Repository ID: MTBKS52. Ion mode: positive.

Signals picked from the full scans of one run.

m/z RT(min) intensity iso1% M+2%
270.089 13.67 3.5e1 30 -
140.989 13.67 4.2e1 - -
117.958 13.67 1.7e1 - -
483.258 13.68 3.0e1 - -
541.177 13.68 2.7e1 - -
338.266 13.68 2.3e1 - -
140.950 13.68 1.7e1 - -
143.954 13.69 5.7e1 - -
101.068 13.69 2.2e1 - -
312.255 13.71 5.7e1 - -
165.980 13.71 2.2e1 - -
448.244 13.71 1.9e1 - -
539.177 13.72 6.0e1 - -
141.955 13.72 3.5e1 - -
302.970 13.72 3.3e1 - -
506.247 13.72 3.4e1 - -
399.291 13.73 2.9e1 - -
100.011 13.73 2.0e1 - -
100.007 13.74 1.8e1 - -
154.964 13.75 2.8e1 - -
527.206 13.75 1.8e1 - -
158.958 13.76 2.9e1 - -
157.081 13.76 1.9e1 - -
747.412 13.77 2.3e1 - -
113.962 13.78 2.9e1 - -
545.370 13.78 1.9e1 - -
110.014 13.78 2.7e1 - -
112.514 13.79 3.5e1 - -
145.951 13.79 3.3e1 - -
115.961 13.79 2.9e1 - -
429.308 13.79 2.9e1 - -
525.358 13.80 3.2e1 - -
263.230 13.81 4.2e1 - -
184.982 13.82 6.3e1 - -
144.979 13.82 1.8e1 - -
546.354 13.82 1.7e1 - -
182.963 13.83 5.8e1 - -
186.970 13.83 4.6e1 - -
157.082 13.83 1.7e1 - -
140.990 13.84 5.2e1 - -
223.983 13.84 4.7e1 - -
399.301 13.84 2.1e1 - -
457.221 13.85 3.8e1 - -
457.228 13.86 5.0e1 - -
113.012 13.86 3.5e1 - -
165.984 13.87 2.6e1 - -
143.957 13.88 6.0e1 - -
241.876 13.88 3.5e1 - -
137.961 13.88 1.8e1 - -
100.010 13.89 1.8e1 - -
263.232 13.91 3.2e1 - -
101.068 13.91 2.5e1 - -
140.991 13.94 4.9e1 - -
245.874 13.94 2.2e1 - -
178.989 13.94 1.7e1 - -
182.960 13.95 6.8e1 18 -
457.226 13.97 3.3e1 - -
542.174 13.97 2.5e1 - -
302.971 13.97 2.4e1 - -
138.972 13.98 2.1e1 - -
271.090 13.99 5.2e1 31 -
527.216 13.99 3.2e1 - -
269.088 13.99 2.1e1 - -
599.389 13.99 2.0e1 - -
639.100 14.00 3.0e1 - -
142.983 14.00 2.5e1 - -
291.603 14.00 1.7e1 - -
600.404 14.00 1.9e1 - -
538.186 14.01 2.1e1 - -
917.480 14.01 1.7e1 - -
243.878 14.02 3.7e1 - -
607.158 14.03 2.4e1 - -
550.367 14.03 1.8e1 - -
967.527 14.03 1.8e1 - -
542.182 14.04 2.7e1 - -
538.182 14.04 2.6e1 - -
158.960 14.04 2.4e1 - -
641.099 14.04 2.1e1 - -
449.243 14.05 4.3e1 - -
290.599 14.05 3.9e1 - -
269.092 14.05 3.4e1 - -
484.269 14.05 2.2e1 - -
186.974 14.06 3.4e1 - -
241.885 14.06 2.0e1 - -
142.990 14.06 1.7e1 - -
507.239 14.07 4.0e1 - -
542.175 14.07 3.3e1 - -
137.964 14.07 1.7e1 - -
483.260 14.08 8.2e1 - -
537.176 14.08 6.3e1 - -
113.961 14.08 2.0e1 - -
291.104 14.08 1.8e1 - -
578.176 14.10 7.3e1 - -
417.224 14.10 4.7e1 - -
302.976 14.10 3.9e1 - -
154.964 14.10 2.5e1 - -
487.351 14.10 1.8e1 - -
1023.439 14.11 3.3e1 - -
291.595 14.11 2.6e1 - -
685.105 14.11 2.1e1 - -
1019.462 14.11 1.8e1 - -
374.296 14.11 3.2e1 - -
443.325 14.11 3.1e1 - -
312.253 14.12 6.3e1 - -
337.141 14.12 5.8e1 - -
263.229 14.12 2.5e1 - -
100.007 14.12 1.6e1 - -
182.956 14.13 6.0e1 - -
527.221 14.13 5.7e1 - -
333.147 14.13 3.1e1 - -
352.316 14.13 2.8e1 - -
182.959 14.14 5.8e1 - -
966.516 14.14 5.5e1 - -
502.208 14.14 3.5e1 - -
141.983 14.14 3.3e1 - -
337.272 14.14 3.0e1 - -
352.309 14.14 2.4e1 - -
235.162 14.14 1.8e1 - -
269.082 14.15 3.1e1 - -
600.388 14.15 1.9e1 - -
511.213 14.16 4.4e1 - -
270.595 14.16 4.3e1 - -
478.435 14.16 1.7e1 - -
540.178 14.16 8.3e1 - -
988.499 14.16 3.8e1 - -
543.166 14.16 2.6e1 - -
511.721 14.16 2.1e1 - -
564.524 14.16 1.9e1 - -
639.107 14.17 3.5e1 - -
158.957 14.17 1.6e1 - -
449.251 14.18 6.5e1 - -
291.602 14.18 3.0e1 - -
987.493 14.19 7.6e1 51 -
467.256 14.19 6.0e1 - -
290.600 14.19 4.9e1 - -
579.177 14.19 4.2e1 - -
145.953 14.19 2.1e1 - -
1021.432 14.20 6.7e1 56 -
184.983 14.20 6.0e1 - -
736.446 14.20 5.0e1 - -
667.359 14.20 3.9e1 - -
487.351 14.20 2.6e1 - -
273.080 14.20 2.0e1 - -
140.994 14.21 3.5e1 - -
1019.423 14.21 2.9e1 - -
271.589 14.21 2.7e1 - -
641.108 14.21 2.2e1 - -
502.717 14.21 2.2e1 - -
1043.423 14.21 2.0e1 - -
624.309 14.21 1.8e1 - -
1194.691 14.21 1.8e1 - -
729.469 14.22 4.1e1 - -
302.968 14.22 3.3e1 - -
625.813 14.22 4.7e1 - -
1023.421 14.22 4.1e1 - -
1193.712 14.22 2.9e1 - -
1250.617 14.22 2.5e1 - -
575.395 14.22 2.2e1 - -
497.296 14.24 7.9e1 - -
449.248 14.24 5.9e1 - -
756.508 14.24 4.8e1 - -
271.183 14.24 4.0e1 26 -
741.389 14.24 2.5e1 - -
749.405 14.25 3.8e1 - -
498.311 14.25 3.3e1 - -
813.363 14.25 3.3e1 - -
1022.448 14.25 3.1e1 - -
707.382 14.26 6.0e1 - -
626.309 14.26 5.6e1 - -
947.507 14.26 2.9e1 - -
157.081 14.26 2.6e1 - -
693.433 14.27 4.6e1 - -
813.374 14.27 3.7e1 - -
1251.650 14.27 2.1e1 - -
625.307 14.27 6.9e1 - -
626.318 14.27 5.2e1 - -
245.223 14.27 3.5e1 - -
607.168 14.27 2.1e1 - -
1009.482 14.27 2.0e1 - -
504.452 14.27 1.8e1 - -
661.321 14.27 1.6e1 - -
599.400 14.28 6.1e1 - -
739.406 14.28 3.3e1 - -
653.273 14.28 1.7e1 - -
633.403 14.29 7.9e1 47 -
355.279 14.29 5.8e1 - -
527.226 14.29 5.2e1 - -
335.249 14.29 5.1e1 - -
385.190 14.29 4.7e1 64 -
270.592 14.29 4.5e1 - -
616.398 14.29 4.5e1 - -
634.394 14.29 3.8e1 - -
893.426 14.29 3.1e1 - -
291.601 14.29 2.3e1 - -
508.260 14.29 2.1e1 - -
468.435 14.29 1.9e1 - -
578.543 14.29 1.8e1 - -
673.394 14.29 1.7e1 - -
337.270 14.30 6.5e1 - -
615.387 14.30 3.7e1 - -
